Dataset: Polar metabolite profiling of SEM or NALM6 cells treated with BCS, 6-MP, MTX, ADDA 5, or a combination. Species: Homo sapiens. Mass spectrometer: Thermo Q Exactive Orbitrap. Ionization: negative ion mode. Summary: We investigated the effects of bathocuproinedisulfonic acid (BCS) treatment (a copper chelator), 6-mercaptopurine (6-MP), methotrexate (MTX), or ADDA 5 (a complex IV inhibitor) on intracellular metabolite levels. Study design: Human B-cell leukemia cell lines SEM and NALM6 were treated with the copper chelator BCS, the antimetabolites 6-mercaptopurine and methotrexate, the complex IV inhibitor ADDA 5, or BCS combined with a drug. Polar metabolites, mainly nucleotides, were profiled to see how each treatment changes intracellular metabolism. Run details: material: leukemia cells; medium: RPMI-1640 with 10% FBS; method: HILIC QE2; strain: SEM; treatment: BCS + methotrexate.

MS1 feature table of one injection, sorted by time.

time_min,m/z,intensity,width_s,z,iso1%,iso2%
6.33,356.111,1.8e5,9,-,-,-
6.36,87.009,2.2e6,38,-,-,-
6.36,383.047,1.2e6,23,-,-,-
6.36,135.031,1.0e6,28,-,-,-
6.36,144.003,9.4e5,19,-,-,-
6.36,108.004,8.9e5,7,-,-,-
6.36,408.047,7.0e5,23,-,-,-
6.36,192.031,5.3e5,22,-,-,-
6.36,395.995,4.3e5,9,-,-,-
6.36,154.998,4.3e5,9,-,-,-
6.36,172.027,3.8e5,7,-,-,-
6.36,154.005,3.8e5,15,-,-,-
6.36,154.982,3.0e5,36,-,-,-
6.36,113.993,2.9e5,9,-,-,-
6.36,161.010,2.9e5,7,-,-,-
6.36,538.013,2.5e5,29,-,-,-
6.36,401.058,2.5e5,17,-,-,-
6.36,148.995,2.4e5,9,-,-,-
6.36,226.013,2.0e5,6,-,-,-
6.36,261.974,1.9e5,4,-,-,-
6.38,174.014,8.7e5,19,-,-,-
6.38,118.016,4.1e5,20,-,-,-
6.38,84.332,3.5e5,6,-,-,-
6.38,73.029,2.9e5,16,-,-,-
6.38,94.030,2.5e5,7,-,-,-
6.38,414.088,2.5e5,29,-,-,-
6.38,226.019,2.2e5,10,-,-,-
6.38,255.063,2.0e5,3,-,-,-
6.38,217.036,1.8e5,17,-,-,-
6.38,154.048,1.7e5,6,-,-,-
6.38,295.885,1.6e5,6,-,-,-
6.40,258.977,2.2e5,9,-,-,-
6.40,139.991,1.1e6,12,-,-,-
6.40,394.916,3.2e5,6,-,-,-
6.40,588.991,3.0e5,22,-,-,-
6.40,233.016,2.4e5,4,-,-,-
6.40,288.918,2.1e5,17,-,-,-
6.40,150.003,1.9e5,9,-,-,-
6.42,395.023,1.7e5,6,-,-,-
6.43,395.176,7.9e5,10,1,17,-
6.43,813.926,6.1e5,36,1,69,-
6.43,317.052,2.4e5,4,-,-,-
6.45,537.009,9.0e5,53,-,-,-
6.45,113.993,3.2e5,9,-,-,-
6.45,198.987,3.1e5,16,-,-,-
6.45,228.994,3.0e5,4,-,-,-
6.45,142.016,2.5e5,9,-,-,-
6.45,204.979,2.3e5,16,-,-,-
6.45,273.073,1.9e5,3,-,-,-
6.45,199.073,1.9e5,7,-,-,-
6.45,257.959,1.7e5,6,-,-,-
6.47,555.021,2.2e6,49,-,-,-
6.47,425.004,2.7e5,3,-,-,-
6.48,834.904,2.9e5,9,-,-,-
6.48,275.029,2.6e5,12,-,-,-
6.50,812.923,1.6e6,55,-,-,-
6.50,84.332,4.7e5,4,-,-,-
6.50,98.025,4.2e5,39,-,-,-
6.50,394.750,3.8e5,8,-,-,-
6.50,152.986,3.7e5,19,-,-,-
6.50,306.971,3.6e5,15,-,-,-
6.50,122.008,2.2e5,7,-,-,-
6.50,248.002,2.0e5,17,-,-,-
6.50,154.049,2.0e5,17,-,-,-
6.50,407.028,1.8e5,9,-,-,-
6.50,219.176,1.8e5,23,-,-,-
6.50,396.934,1.7e5,12,-,-,-
6.53,246.024,7.0e5,47,1,26,-
6.53,319.003,4.1e5,6,-,-,-
6.53,395.995,2.7e5,9,-,-,-
6.53,275.028,2.6e5,12,-,-,-
6.53,154.004,2.6e5,15,-,-,-
6.53,139.053,2.3e5,13,-,-,-
6.53,144.032,1.7e5,15,-,-,-
6.53,595.982,1.7e5,20,-,-,-
6.53,204.013,1.7e5,6,-,-,-
6.55,230.067,2.5e5,20,-,-,-
6.55,294.994,1.8e5,31,-,-,-
6.55,171.031,1.7e5,7,-,-,-
6.55,117.036,1.5e5,29,-,-,-
6.57,187.023,1.1e6,47,-,-,-
6.57,261.010,4.9e5,39,-,-,-
6.57,395.023,1.7e5,7,-,-,-
6.57,233.016,1.5e5,27,-,-,-
6.57,245.039,1.5e5,7,-,-,-
6.60,761.970,6.6e5,42,-,-,-
6.60,108.005,4.6e5,6,-,-,-
6.60,199.171,2.2e5,42,-,-,-
6.60,744.988,1.9e5,13,-,-,-
6.60,227.202,1.5e5,16,-,-,-
6.62,145.016,1.7e6,22,-,-,-
6.62,394.756,5.8e5,6,1,13,-
6.62,106.997,5.4e5,6,-,-,-
6.62,316.040,5.2e5,41,-,-,-
6.62,408.059,4.0e5,3,-,-,-
6.62,258.062,3.1e5,4,-,-,-
6.62,394.885,2.0e5,9,-,-,-
6.62,229.036,1.9e5,15,-,-,-
6.62,302.052,1.7e5,3,-,-,-
6.62,777.966,1.6e5,7,-,-,-
